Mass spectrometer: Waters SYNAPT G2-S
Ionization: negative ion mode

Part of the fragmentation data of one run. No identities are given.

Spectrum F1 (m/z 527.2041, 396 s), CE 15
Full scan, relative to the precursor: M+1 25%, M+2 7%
No.	mass/charge	I(rel)
1	85.029	152
2	100.012	95
3	113.025	383
4	116.928	95
5	151.041	110
6	167.034	137
7	175.023	134
8	233.115	128
9	259.184	125
10	275.166	149
11	319.150	328
12	348.224	108
13	350.238	149
14	351.215	83
15	353.186	79
16	359.946	107
17	430.916	103
18	448.298	999
19	460.266	102
20	461.160	79
21	480.229	320
22	527.203	236

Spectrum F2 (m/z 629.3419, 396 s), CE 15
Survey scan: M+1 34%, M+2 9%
No.	mass/charge	I(rel)
1	72.992	36
2	116.926	48
3	187.005	35
4	193.123	34
5	198.111	29
6	215.064	34
7	224.097	53
8	329.247	49
9	383.951	29
10	424.166	39
11	456.276	51
12	460.738	27
13	479.221	76
14	493.273	45
15	511.317	33
16	564.204	57
17	571.540	52
18	583.301	30
19	584.296	50
20	584.310	62
21	611.331	39
22	629.344	999

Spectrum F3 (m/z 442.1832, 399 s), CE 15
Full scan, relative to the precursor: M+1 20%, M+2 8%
No.	mass/charge	I(rel)
1	85.028	87
2	99.009	87
3	113.023	85
4	124.075	92
5	162.066	100
6	225.149	103
7	229.056	174
8	230.959	92
9	237.110	136
10	262.115	87
11	264.087	192
12	265.093	110
13	265.142	169
14	267.159	133
15	271.121	95
16	282.960	136
17	338.184	92
18	374.062	254
19	375.141	221
20	376.060	113
21	376.076	95
22	442.186	999

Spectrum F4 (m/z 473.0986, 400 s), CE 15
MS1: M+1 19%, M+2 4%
No.	mass/charge	I(rel)
1	85.029	174
2	113.023	325
3	121.029	128
4	162.095	185
5	169.063	513
6	170.072	516
7	178.123	999
8	185.059	148
9	213.057	134
10	233.075	148
11	253.122	135
12	257.131	120
13	298.141	939
14	299.093	120
15	299.122	137
16	299.150	150
17	299.223	345
18	300.159	345
19	301.201	114
20	326.787	168
21	405.252	174
22	440.995	168

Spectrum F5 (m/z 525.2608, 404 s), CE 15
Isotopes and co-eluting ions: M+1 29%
No.	mass/charge	I(rel)
1	96.961	37
2	402.294	28
3	430.288	21
4	446.284	999
5	447.287	237
6	448.290	31
7	525.261	259

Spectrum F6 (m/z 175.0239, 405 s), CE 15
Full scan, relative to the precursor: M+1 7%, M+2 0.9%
No.	mass/charge	I(rel)
1	130.964	999

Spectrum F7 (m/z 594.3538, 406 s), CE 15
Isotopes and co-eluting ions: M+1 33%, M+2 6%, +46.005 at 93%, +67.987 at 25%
No.	mass/charge	I(rel)
1	84.910	12
2	100.040	27
3	202.071	42
4	368.121	13
5	390.274	19
6	391.280	547
7	392.282	137
8	393.286	35
9	465.723	11
10	527.238	24
11	527.260	11
12	528.239	18
13	550.257	12
14	594.353	999

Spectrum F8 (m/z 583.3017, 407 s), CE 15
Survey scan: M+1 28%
No.	mass/charge	I(rel)
1	72.996	53
2	78.945	51
3	101.930	44
4	113.024	79
5	115.001	72
6	133.086	35
7	168.953	42
8	169.155	54
9	271.152	56
10	297.111	50
11	346.240	47
12	373.140	34
13	390.266	49
14	407.276	156
15	429.969	49
16	447.309	41
17	512.268	37
18	517.754	36
19	537.117	75
20	545.140	65
21	562.349	43
22	583.300	999

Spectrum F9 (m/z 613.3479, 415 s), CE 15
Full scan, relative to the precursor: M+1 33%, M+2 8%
No.	mass/charge	I(rel)
1	113.024	13
2	116.929	9
3	132.007	7
4	196.947	6
5	320.047	8
6	391.283	14
7	406.990	6
8	436.309	12
9	460.380	9
10	463.235	7
11	501.574	5
12	505.310	12
13	505.318	8
14	551.126	7
15	567.308	124
16	568.302	19
17	568.314	31
18	569.313	20
19	580.257	12
20	595.331	9
21	610.817	5
22	613.347	999

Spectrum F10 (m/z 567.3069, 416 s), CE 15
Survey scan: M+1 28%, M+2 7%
No.	mass/charge	I(rel)
1	75.008	7
2	85.030	15
3	99.009	6
4	113.024	22
5	113.027	5
6	175.023	20
7	189.974	6
8	345.277	11
9	373.269	5
10	391.190	7
11	391.280	177
12	392.284	51
13	393.287	10
14	396.323	5
15	433.292	12
16	434.292	7
17	449.284	14
18	505.309	59
19	506.312	20
20	549.299	6
21	550.305	6
22	567.308	999

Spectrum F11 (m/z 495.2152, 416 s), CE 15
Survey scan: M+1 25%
No.	mass/charge	I(rel)
1	85.030	128
2	96.960	50
3	113.023	285
4	137.058	61
5	150.069	206
6	163.075	83
7	163.080	84
8	175.021	48
9	189.970	44
10	217.123	54
11	253.142	88
12	259.166	60
13	267.230	56
14	275.198	192
15	276.205	56
16	277.020	71
17	318.168	43
18	318.179	186
19	319.188	682
20	320.192	204
21	321.166	95
22	495.215	999

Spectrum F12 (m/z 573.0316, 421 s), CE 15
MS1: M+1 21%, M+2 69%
No.	mass/charge	I(rel)
1	113.023	358
2	125.097	556
3	134.019	424
4	166.837	396
5	229.145	405
6	232.066	999
7	235.054	320
8	336.904	415
9	353.067	339
10	369.734	716
11	382.129	349
12	397.295	519
13	411.160	339
14	439.193	487
15	449.383	320
16	462.414	368
17	506.285	349
18	527.122	320
19	527.223	377
20	528.252	330
21	529.238	386
22	543.265	386

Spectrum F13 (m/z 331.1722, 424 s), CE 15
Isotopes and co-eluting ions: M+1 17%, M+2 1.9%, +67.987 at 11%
No.	mass/charge	I(rel)
1	56.999	253
2	71.016	265
3	83.002	297
4	85.030	270
5	106.043	270
6	150.070	321
7	156.021	432
8	176.859	230
9	200.953	607
10	241.119	364
11	241.160	378
12	245.108	663
13	245.113	464
14	263.086	500
15	265.044	297
16	278.777	338
17	287.202	257
18	289.178	338
19	303.049	283
20	317.171	297
21	319.065	486
22	331.173	999

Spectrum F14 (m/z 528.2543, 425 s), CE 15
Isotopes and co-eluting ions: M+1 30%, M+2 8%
No.	mass/charge	I(rel)
1	74.024	29
2	402.296	41
3	404.310	25
4	448.300	999
5	449.303	289
6	450.306	45
7	528.255	788

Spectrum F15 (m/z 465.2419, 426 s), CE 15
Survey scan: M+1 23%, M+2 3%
No.	mass/charge	I(rel)
1	75.009	9
2	85.029	10
3	113.024	19
4	245.114	6
5	287.199	10
6	289.103	8
7	347.218	7
8	447.232	18
9	448.235	7
10	465.242	999

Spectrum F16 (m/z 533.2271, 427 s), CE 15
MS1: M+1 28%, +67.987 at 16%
No.	mass/charge	I(rel)
1	113.023	42
2	465.242	999
3	466.244	237
4	467.245	45
5	467.255	22
6	533.226	103

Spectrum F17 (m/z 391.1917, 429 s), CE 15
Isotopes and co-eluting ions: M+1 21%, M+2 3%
No.	mass/charge	I(rel)
1	142.989	255
2	205.125	247
3	213.052	232
4	214.154	293
5	217.123	363
6	219.102	270
7	220.996	247
8	229.932	379
9	275.198	232
10	289.935	286
11	290.185	224
12	292.194	363
13	297.133	642
14	313.158	224
15	325.182	618
16	329.241	999
17	346.138	301
18	347.180	268
19	347.187	454
20	375.178	317
21	375.241	363
22	391.191	572

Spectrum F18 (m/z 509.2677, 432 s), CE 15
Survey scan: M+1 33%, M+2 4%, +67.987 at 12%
No.	mass/charge	I(rel)
1	75.008	8
2	85.030	12
3	113.025	15
4	289.213	8
5	333.202	10
6	391.242	10
7	449.251	7
8	491.259	11
9	509.268	999

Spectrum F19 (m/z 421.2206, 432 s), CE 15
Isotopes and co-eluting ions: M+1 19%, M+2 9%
No.	mass/charge	I(rel)
1	80.965	277
2	132.022	58
3	150.915	28
4	169.121	35
5	195.101	27
6	197.024	28
7	219.171	34
8	223.136	38
9	227.072	44
10	227.125	65
11	244.200	56
12	301.126	34
13	304.152	34
14	316.069	39
15	328.264	34
16	335.220	30
17	353.198	48
18	375.242	30
19	376.131	41
20	378.089	39
21	409.262	43
22	421.221	999

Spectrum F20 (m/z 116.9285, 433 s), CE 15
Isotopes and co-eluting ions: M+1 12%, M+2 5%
No.	mass/charge	I(rel)
1	68.884	75
2	99.926	999
3	100.036	81
4	100.926	256
5	116.928	521

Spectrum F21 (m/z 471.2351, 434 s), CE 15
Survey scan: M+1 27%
No.	mass/charge	I(rel)
1	94.065	7
2	96.960	159
3	97.961	7
4	169.068	7
5	179.040	7
6	191.110	5
7	195.174	6
8	229.097	5
9	295.181	6
10	295.193	25
11	295.229	6
12	337.237	6
13	343.258	5
14	370.419	12
15	373.270	19
16	375.185	12
17	377.851	7
18	393.672	6
19	403.260	6
20	405.257	6
21	406.224	8
22	471.236	999

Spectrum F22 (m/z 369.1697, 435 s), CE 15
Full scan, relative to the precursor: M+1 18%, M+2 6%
No.	mass/charge	I(rel)
1	96.960	134
2	369.170	999

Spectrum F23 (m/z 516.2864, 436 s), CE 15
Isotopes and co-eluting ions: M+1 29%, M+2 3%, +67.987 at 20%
No.	mass/charge	I(rel)
1	96.962	39
2	113.025	57
3	141.936	37
4	193.161	37
5	223.207	42
6	231.962	59
7	268.863	47
8	283.750	32
9	341.173	56
10	343.241	47
11	385.080	33
12	403.300	48
13	448.297	239
14	448.306	77
15	449.301	57
16	451.224	35
17	463.005	41
18	471.234	999
19	471.287	31
20	472.239	236
21	473.233	99
22	516.283	38

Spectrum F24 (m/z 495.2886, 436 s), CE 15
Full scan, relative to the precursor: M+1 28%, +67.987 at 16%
No.	mass/charge	I(rel)
1	75.009	8
2	85.029	19
3	113.024	19
4	267.230	8
5	377.264	6
6	477.280	9
7	495.289	999

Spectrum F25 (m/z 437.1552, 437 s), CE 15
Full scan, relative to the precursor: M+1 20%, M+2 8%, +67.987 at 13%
No.	mass/charge	I(rel)
1	85.029	221
2	100.933	193
3	145.932	153
4	154.927	204
5	175.151	160
6	177.164	138
7	195.140	424
8	195.176	182
9	195.912	138
10	196.843	243
11	196.870	188
12	206.086	166
13	235.086	761
14	277.175	298
15	281.850	144
16	354.025	160
17	369.169	999
18	370.169	309
19	381.183	237
20	390.190	166
21	392.280	177
22	421.671	160

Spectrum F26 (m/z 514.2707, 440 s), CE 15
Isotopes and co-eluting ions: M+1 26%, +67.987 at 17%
No.	mass/charge	I(rel)
1	97.066	25
2	116.927	31
3	144.922	21
4	174.955	35
5	294.236	21
6	310.145	22
7	338.129	30
8	339.255	30
9	384.288	27
10	402.293	25
11	446.286	999
12	447.135	26
13	447.289	263
14	448.289	38
15	449.299	41
16	465.239	25
17	468.259	31
18	493.027	23
19	514.271	310

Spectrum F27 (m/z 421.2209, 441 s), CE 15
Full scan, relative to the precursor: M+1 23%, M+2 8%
No.	mass/charge	I(rel)
1	71.016	28
2	80.965	95
3	127.112	28
4	146.068	21
5	167.189	41
6	169.958	23
7	177.049	20
8	205.019	32
9	266.846	28
10	285.194	24
11	291.088	57
12	294.218	23
13	311.106	22
14	314.893	27
15	348.331	26
16	351.158	32
17	351.257	24
18	357.193	25
19	363.174	23
20	386.225	24
21	403.214	43
22	421.221	999

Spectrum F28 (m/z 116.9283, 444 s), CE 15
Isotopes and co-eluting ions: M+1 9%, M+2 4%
No.	mass/charge	I(rel)
1	99.926	999
2	100.117	121
3	100.926	393
4	102.137	71
5	112.990	100
6	116.929	827

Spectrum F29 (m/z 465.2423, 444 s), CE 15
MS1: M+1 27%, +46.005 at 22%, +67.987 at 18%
No.	mass/charge	I(rel)
1	57.034	207
2	112.986	235
3	113.024	371
4	116.930	200
5	127.050	192
6	129.019	257
7	149.025	228
8	164.998	200
9	169.066	235
10	267.069	207
11	289.181	200
12	293.204	357
13	359.988	250
14	376.914	257
15	383.105	214
16	383.811	250
17	396.204	221
18	422.300	185
19	422.893	235
20	425.026	335
21	433.879	200
22	465.242	999

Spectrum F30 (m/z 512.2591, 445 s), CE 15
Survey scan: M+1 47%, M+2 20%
No.	mass/charge	I(rel)
1	96.961	115
2	100.937	39
3	195.102	66
4	237.107	28
5	306.176	29
6	377.244	29
7	401.436	34
8	407.271	56
9	415.303	34
10	417.247	36
11	430.290	35
12	431.290	35
13	443.169	29
14	445.278	47
15	446.286	306
16	448.247	44
17	465.239	29
18	466.248	29
19	467.244	29
20	468.274	39
21	477.553	117
22	512.258	999

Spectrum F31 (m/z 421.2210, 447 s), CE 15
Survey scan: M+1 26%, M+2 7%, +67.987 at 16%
No.	mass/charge	I(rel)
1	80.965	597
2	93.034	84
3	110.067	116
4	116.930	207
5	165.098	155
6	174.866	88
7	202.067	98
8	218.150	105
9	228.129	116
10	241.118	130
11	245.146	211
12	250.157	88
13	258.058	126
14	262.179	84
15	263.184	91
16	278.151	136
17	278.157	120
18	300.770	95
19	324.081	137
20	340.166	91
21	349.159	109
22	421.226	999

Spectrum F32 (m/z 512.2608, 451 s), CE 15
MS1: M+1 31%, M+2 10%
No.	mass/charge	I(rel)
1	74.025	21
2	388.317	50
3	389.322	20
4	432.306	999
5	433.309	314
6	434.311	42
7	512.261	745

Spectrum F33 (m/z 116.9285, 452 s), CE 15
No.	mass/charge	I(rel)
1	84.929	116
2	99.926	999
3	100.927	250
4	116.929	427

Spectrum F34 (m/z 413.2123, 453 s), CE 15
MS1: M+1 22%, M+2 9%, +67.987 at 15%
No.	mass/charge	I(rel)
1	113.027	999
2	134.893	360
3	152.874	527
4	153.968	963
5	154.898	309
6	189.128	726
7	190.137	345
8	193.025	306
9	200.046	381
10	201.863	527
11	206.897	563
12	219.169	581
13	221.156	363
14	223.165	291
15	308.261	272
16	314.172	345
17	315.679	272
18	320.189	763
19	325.233	944
20	351.058	654
21	367.206	400

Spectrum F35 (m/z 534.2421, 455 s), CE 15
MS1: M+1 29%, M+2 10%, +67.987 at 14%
No.	mass/charge	I(rel)
1	85.945	10
2	92.030	10
3	96.960	79
4	97.104	13
5	112.985	14
6	116.929	12
7	186.929	12
8	312.101	13
9	314.147	14
10	330.179	10
11	362.179	13
12	409.239	11
13	412.323	12
14	438.005	11
15	438.326	11
16	462.082	10
17	465.228	14
18	468.401	14
19	473.249	14
20	510.398	10
21	516.129	11
22	534.242	999

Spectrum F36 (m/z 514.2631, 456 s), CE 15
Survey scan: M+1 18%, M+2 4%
No.	mass/charge	I(rel)
1	116.929	50
2	235.172	35
3	241.850	44
4	257.153	59
5	300.259	33
6	319.034	38
7	325.188	30
8	334.736	30
9	425.090	39
10	427.139	39
11	432.299	65
12	432.307	151
13	433.015	30
14	433.311	999
15	434.310	363
16	443.209	90
17	445.226	35
18	469.268	37
19	471.228	35
20	483.991	33
21	514.259	397
22	514.271	235

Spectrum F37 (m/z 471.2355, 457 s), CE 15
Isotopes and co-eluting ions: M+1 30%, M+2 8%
No.	mass/charge	I(rel)
1	59.013	176
2	85.029	257
3	111.954	212
4	113.023	393
5	146.080	264
6	177.165	212
7	185.134	394
8	186.033	171
9	207.139	140
10	229.121	999
11	230.127	579
12	233.742	135
13	258.973	202
14	277.126	256
15	295.218	150
16	295.229	274
17	296.230	274
18	297.233	145
19	325.182	321
20	395.025	269
21	403.258	461
22	471.236	850

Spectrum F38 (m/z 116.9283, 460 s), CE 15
No.	mass/charge	I(rel)
1	52.995	204
2	57.992	123
3	81.024	179
4	81.944	203
5	99.926	999
6	100.928	179
7	101.928	99
8	102.953	142
9	105.915	92
10	116.928	333

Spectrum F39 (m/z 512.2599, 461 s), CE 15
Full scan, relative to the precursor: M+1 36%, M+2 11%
No.	mass/charge	I(rel)
1	113.024	46
2	119.048	57
3	193.085	54
4	237.114	51
5	291.113	87
6	305.213	101
7	317.760	47
8	335.216	103
9	337.230	56
10	421.135	51
11	432.306	999
12	433.304	107
13	433.314	72
14	433.971	48
15	446.279	54
16	447.125	81
17	448.138	57
18	453.236	53
19	455.246	68
20	467.266	77
21	469.243	90
22	512.260	763

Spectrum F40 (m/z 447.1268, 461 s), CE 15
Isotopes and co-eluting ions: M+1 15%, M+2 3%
No.	mass/charge	I(rel)
1	116.928	68
2	162.998	108
3	179.209	98
4	220.857	52
5	225.094	88
6	258.043	48
7	265.248	44
8	285.240	66
9	302.116	44
10	318.105	64
11	325.178	44
12	327.273	40
13	359.028	58
14	378.135	78
15	391.017	48
16	402.194	52
17	402.295	72
18	403.255	79
19	417.122	58
20	427.468	68
21	431.099	78
22	447.131	999

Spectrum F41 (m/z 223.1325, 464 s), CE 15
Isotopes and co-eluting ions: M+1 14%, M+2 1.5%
No.	mass/charge	I(rel)
1	96.960	999
2	160.891	168
3	179.145	201
4	195.136	236
5	223.130	573

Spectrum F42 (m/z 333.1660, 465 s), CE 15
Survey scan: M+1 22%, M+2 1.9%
No.	mass/charge	I(rel)
1	84.939	227
2	112.970	196
3	125.096	330
4	134.075	247
5	138.909	330
6	183.013	360
7	195.105	278
8	201.162	227
9	207.855	288
10	227.100	227
11	227.197	340
12	228.200	371
13	241.140	422
14	245.117	999
15	247.202	206
16	248.828	206
17	264.048	288
18	265.050	319
19	265.147	227
20	266.053	196
21	279.160	258
22	289.109	515

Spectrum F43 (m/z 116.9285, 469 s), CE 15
No.	mass/charge	I(rel)
1	99.927	999
2	99.961	43
3	102.929	43
4	103.880	35
5	116.929	266

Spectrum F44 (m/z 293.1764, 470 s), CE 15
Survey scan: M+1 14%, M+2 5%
No.	mass/charge	I(rel)
1	62.020	15
2	75.103	12
3	95.949	13
4	96.959	361
5	98.964	12
6	148.898	40
7	157.893	20
8	158.977	24
9	159.895	14
10	179.850	22
11	183.006	14
12	183.012	17
13	197.095	13
14	209.157	33
15	213.083	22
16	233.831	13
17	260.296	31
18	277.175	13
19	293.176	999

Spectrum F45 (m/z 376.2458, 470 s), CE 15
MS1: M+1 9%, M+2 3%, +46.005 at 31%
No.	mass/charge	I(rel)
1	96.957	692
2	120.943	563
3	130.965	768
4	146.958	871
5	148.918	640
6	149.917	538
7	152.918	666
8	157.059	666
9	174.953	999
10	232.134	692
11	251.044	768
12	251.108	538
13	279.079	922
14	288.194	871
15	293.173	538
16	309.173	487
17	317.166	589
18	331.258	538
19	332.261	666
20	335.256	640
21	346.164	794
22	376.248	589

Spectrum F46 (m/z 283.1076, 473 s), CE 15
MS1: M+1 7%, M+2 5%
No.	mass/charge	I(rel)
1	99.924	51
2	107.941	22
3	114.934	40
4	152.990	23
5	172.867	28
6	224.062	23
7	225.034	34
8	227.044	22
9	240.058	23
10	251.043	91
11	252.049	88
12	252.056	62
13	253.063	36
14	267.076	999
15	268.080	543
16	269.081	28
17	273.821	36
18	283.107	732

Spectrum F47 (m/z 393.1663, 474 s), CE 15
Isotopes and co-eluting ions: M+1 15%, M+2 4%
No.	mass/charge	I(rel)
1	146.937	32
2	150.955	24
3	172.000	36
4	183.011	411
5	192.079	30
6	196.016	21
7	212.812	21
8	220.103	29
9	231.029	23
10	235.165	24
11	325.180	999
12	326.178	32
13	326.189	54
14	327.172	34
15	327.181	52
16	328.180	28

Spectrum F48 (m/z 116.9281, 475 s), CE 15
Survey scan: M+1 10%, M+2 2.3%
No.	mass/charge	I(rel)
1	61.980	48
2	75.943	98
3	85.905	45
4	99.926	999
5	100.057	54
6	104.967	81
7	116.928	368

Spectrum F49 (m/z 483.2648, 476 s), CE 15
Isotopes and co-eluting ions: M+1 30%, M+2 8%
No.	mass/charge	I(rel)
1	78.959	56
2	89.024	25
3	152.996	192
4	199.941	22
5	204.902	25
6	227.033	40
7	255.231	999
8	256.234	372
9	256.795	26
10	257.243	27
11	264.852	32
12	265.854	25
13	269.831	59
14	281.786	55
15	300.803	38
16	307.991	27
17	308.186	23
18	329.007	21
19	368.947	52
20	381.224	29
21	423.274	22
22	483.267	317

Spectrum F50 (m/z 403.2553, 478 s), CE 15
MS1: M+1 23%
No.	mass/charge	I(rel)
1	78.959	108
2	85.029	19
3	134.986	14
4	136.893	19
5	165.078	26
6	170.039	20
7	170.071	15
8	183.012	48
9	249.082	14
10	254.811	33
11	266.253	36
12	298.801	20
13	309.796	21
14	339.200	56
15	347.152	19
16	351.426	27
17	365.929	18
18	403.257	999

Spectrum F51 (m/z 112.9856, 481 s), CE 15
No.	mass/charge	I(rel)
1	97.931	93
2	99.925	999
3	102.416	58

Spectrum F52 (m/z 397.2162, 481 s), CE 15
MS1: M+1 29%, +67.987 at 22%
No.	mass/charge	I(rel)
1	85.028	999
2	102.928	763
3	102.933	416
4	125.095	418
5	132.902	719
6	132.908	325
7	138.914	697
8	148.915	534
9	148.940	372
10	199.063	674
11	218.848	558
12	239.791	349
13	245.063	511
14	260.924	441
15	261.832	790
16	310.805	395
17	311.159	511
18	315.189	418
19	329.796	395
20	338.985	441
21	385.146	697
22	397.222	976

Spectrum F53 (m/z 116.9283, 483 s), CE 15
No.	mass/charge	I(rel)
1	83.934	92
2	96.919	77
3	99.925	999
4	100.927	82
5	109.004	92
6	116.926	196
7	116.930	567

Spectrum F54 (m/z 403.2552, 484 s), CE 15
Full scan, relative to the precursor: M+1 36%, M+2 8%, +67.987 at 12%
No.	mass/charge	I(rel)
1	78.957	41
2	78.960	32
3	87.907	21
4	102.931	18
5	116.928	25
6	134.986	19
7	138.909	18
8	183.011	18
9	200.881	44
10	268.866	19
11	286.835	30
12	295.174	19
13	297.990	33
14	318.100	18
15	323.273	33
16	333.166	30
17	333.203	20
18	337.196	41
19	337.270	20
20	344.239	22
21	354.070	19
22	403.257	999

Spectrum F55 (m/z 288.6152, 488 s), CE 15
No.	mass/charge	I(rel)
1	87.011	250
2	96.959	999
3	116.920	234
4	119.930	234
5	124.008	529
6	212.005	359
7	227.103	328
8	230.049	234
9	231.819	343
10	235.038	294
11	245.084	437
12	246.891	468

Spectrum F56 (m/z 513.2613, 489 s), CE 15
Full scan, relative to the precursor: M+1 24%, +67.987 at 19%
No.	mass/charge	I(rel)
1	56.958	78
2	75.009	46
3	100.933	54
4	152.918	119
5	167.037	98
6	194.905	55
7	195.055	55
8	206.896	90
9	217.114	84
10	252.109	78
11	293.177	64
12	327.117	78
13	330.872	69
14	353.907	49
15	403.252	55
16	408.779	72
17	432.313	118
18	441.161	67
19	446.293	69
20	447.232	999
21	448.238	471
22	513.257	204

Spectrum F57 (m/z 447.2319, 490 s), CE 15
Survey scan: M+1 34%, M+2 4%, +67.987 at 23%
No.	mass/charge	I(rel)
1	113.026	22
2	114.026	18
3	187.922	18
4	208.963	38
5	227.071	29
6	242.946	29
7	246.884	29
8	266.846	20
9	286.898	23
10	345.131	37
11	345.738	20
12	369.332	31
13	387.210	19
14	388.221	43
15	398.378	49
16	403.203	26
17	403.250	81
18	403.260	65
19	405.267	36
20	410.708	31
21	429.226	19
22	447.232	999

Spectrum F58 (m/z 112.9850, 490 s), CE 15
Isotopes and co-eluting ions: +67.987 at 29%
No.	mass/charge	I(rel)
1	82.190	149
2	99.926	999

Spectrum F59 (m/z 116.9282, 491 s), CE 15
No.	mass/charge	I(rel)
1	59.956	100
2	69.949	315
3	76.894	169
4	99.926	999
5	100.118	91
6	100.924	230
7	116.929	648

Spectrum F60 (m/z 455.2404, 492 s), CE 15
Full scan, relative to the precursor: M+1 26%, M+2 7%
No.	mass/charge	I(rel)
1	79.957	6
2	96.960	88
3	97.068	12
4	145.928	6
5	198.946	7
6	238.835	7
7	285.165	10
8	289.880	6
9	290.118	9
10	292.270	14
11	309.319	6
12	349.760	8
13	357.265	9
14	368.875	6
15	382.086	10
16	389.267	21
17	391.281	35
18	397.170	8
19	405.282	13
20	413.140	8
21	446.274	6
22	455.240	999

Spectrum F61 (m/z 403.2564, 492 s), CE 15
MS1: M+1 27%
No.	mass/charge	I(rel)
1	78.960	25
2	80.005	30
3	110.975	23
4	134.985	24
5	152.992	35
6	155.107	39
7	186.874	25
8	199.851	41
9	200.879	37
10	206.893	35
11	270.132	17
12	337.182	20
13	341.838	19
14	347.990	17
15	349.793	24
16	357.883	17
17	383.816	27
18	403.257	999

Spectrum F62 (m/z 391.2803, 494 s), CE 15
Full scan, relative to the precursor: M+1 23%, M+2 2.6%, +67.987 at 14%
No.	mass/charge	I(rel)
1	96.960	49
2	100.128	44
3	183.011	210
4	183.857	60
5	207.060	42
6	215.827	72
7	231.825	90
8	251.113	76
9	269.230	42
10	282.023	97
11	283.263	130
12	286.006	65
13	289.922	81
14	305.166	51
15	306.175	160
16	325.179	999
17	326.188	264
18	327.184	104
19	348.743	102
20	348.857	42
21	367.247	53
22	391.277	136

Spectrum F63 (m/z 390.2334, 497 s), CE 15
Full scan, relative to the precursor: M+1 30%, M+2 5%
No.	mass/charge	I(rel)
1	78.958	52
2	93.033	37
3	175.013	76
4	183.011	330
5	184.018	45
6	185.022	33
7	208.900	55
8	212.846	41
9	229.835	43
10	232.080	35
11	238.840	29
12	249.106	28
13	255.102	39
14	276.020	51
15	300.131	33
16	306.178	54
17	325.182	999
18	326.184	280
19	326.714	75
20	343.190	47
21	372.219	31
22	390.232	267
